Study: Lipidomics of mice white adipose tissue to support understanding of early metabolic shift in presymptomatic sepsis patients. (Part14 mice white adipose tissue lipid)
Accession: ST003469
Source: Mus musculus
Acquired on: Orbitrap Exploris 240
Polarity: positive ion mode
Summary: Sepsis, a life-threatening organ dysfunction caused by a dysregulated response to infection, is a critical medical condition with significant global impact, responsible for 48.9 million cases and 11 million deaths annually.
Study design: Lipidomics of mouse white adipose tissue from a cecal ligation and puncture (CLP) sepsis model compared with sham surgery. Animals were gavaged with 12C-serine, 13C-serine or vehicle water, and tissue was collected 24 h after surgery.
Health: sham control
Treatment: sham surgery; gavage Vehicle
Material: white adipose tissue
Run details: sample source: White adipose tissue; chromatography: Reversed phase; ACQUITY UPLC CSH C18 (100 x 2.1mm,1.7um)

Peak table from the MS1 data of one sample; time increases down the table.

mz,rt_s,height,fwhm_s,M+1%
477.394,818,1.1e6,6,-
667.471,818,9.9e5,6,-
817.193,818,7.8e5,3,-
586.542,819,6.1e6,3,31
551.504,819,4.8e6,4,42
743.558,819,3.0e6,4,-
814.283,819,2.1e6,4,83
682.634,819,1.2e6,4,-
651.531,819,1.1e6,4,-
707.617,819,1.1e6,5,-
313.274,819,1.1e6,6,-
489.431,819,1.0e6,4,-
287.237,819,9.5e5,3,-
680.577,819,7.3e5,5,-
1298.342,819,7.3e5,10,70
619.530,820,6.0e6,5,43
646.577,820,5.1e6,3,42
1190.316,820,3.7e6,4,110
654.545,820,3.7e6,3,54
629.551,820,3.1e6,4,44
1290.046,820,2.1e6,4,72
1260.034,820,1.7e6,3,90
826.675,820,1.2e6,4,-
706.635,820,1.1e6,4,-
720.649,820,9.2e5,4,-
379.284,820,4.5e6,5,23
1384.086,820,2.7e6,4,93
1354.077,820,2.4e6,4,88
1132.273,820,2.1e6,4,113
684.241,820,1.7e6,3,45
677.587,820,1.0e6,8,-
411.347,820,9.9e5,3,-
399.347,820,7.7e5,3,-
221.190,820,7.2e5,3,-
567.499,821,5.2e6,3,36
800.663,821,4.0e6,4,46
742.282,821,3.3e6,3,-
596.526,821,2.4e6,6,46
757.619,821,2.3e6,5,-
843.701,821,1.5e6,3,68
668.612,821,1.0e6,5,-
690.567,822,3.7e6,8,50
589.480,822,3.5e6,4,46
1448.119,822,3.2e6,3,80
743.282,822,3.0e6,3,60
1386.194,822,2.6e6,5,135
771.624,822,2.0e6,4,-
1442.257,822,1.9e6,5,136
507.477,822,1.8e6,4,33
846.623,822,1.7e6,5,51
641.587,822,1.0e6,5,-
325.237,822,1.0e6,3,-
475.378,822,9.5e5,3,-
577.519,822,2.0e6,4,38
822.659,822,1.8e6,3,-
626.572,822,1.3e6,4,36
628.588,822,1.2e6,3,-
556.530,822,1.2e6,9,-
605.455,822,1.1e6,3,-
557.532,822,7.8e5,12,-
617.512,823,4.8e6,4,48
572.525,823,2.6e6,5,35
595.530,823,9.9e5,3,-
633.485,823,9.8e5,3,-
555.497,823,9.0e5,4,-
672.557,824,6.3e6,6,52
892.679,824,3.0e6,5,62
744.615,824,2.8e6,4,58
705.586,824,2.5e6,4,-
721.539,824,2.4e6,3,59
805.711,824,1.2e6,11,-
818.688,824,1.1e6,5,-
677.511,824,1.0e6,4,-
950.323,824,9.9e5,3,-
621.530,824,9.3e5,4,-
696.650,824,8.8e5,3,-
577.480,824,8.7e5,4,-
1352.206,824,4.2e6,3,112
707.619,824,4.1e6,4,-
1297.145,824,4.1e6,4,107
729.600,824,3.0e6,3,-
1296.144,824,2.9e6,4,-
753.600,824,2.1e6,10,-
704.619,824,1.9e6,10,-
653.512,824,1.6e6,10,-
676.587,824,1.4e6,5,-
781.711,824,1.2e6,5,-
363.253,824,1.2e6,3,-
817.684,824,1.1e6,3,-
766.692,824,8.5e5,4,-
866.663,825,4.5e6,5,59
539.503,825,1.1e6,6,-
653.571,825,8.5e5,3,-
980.333,826,4.0e6,4,99
667.528,826,2.2e6,5,44
688.612,826,2.2e6,3,38
952.301,826,1.5e6,3,-
1448.157,826,1.1e6,5,66
831.694,826,9.1e5,5,58
1190.312,826,3.3e6,4,104
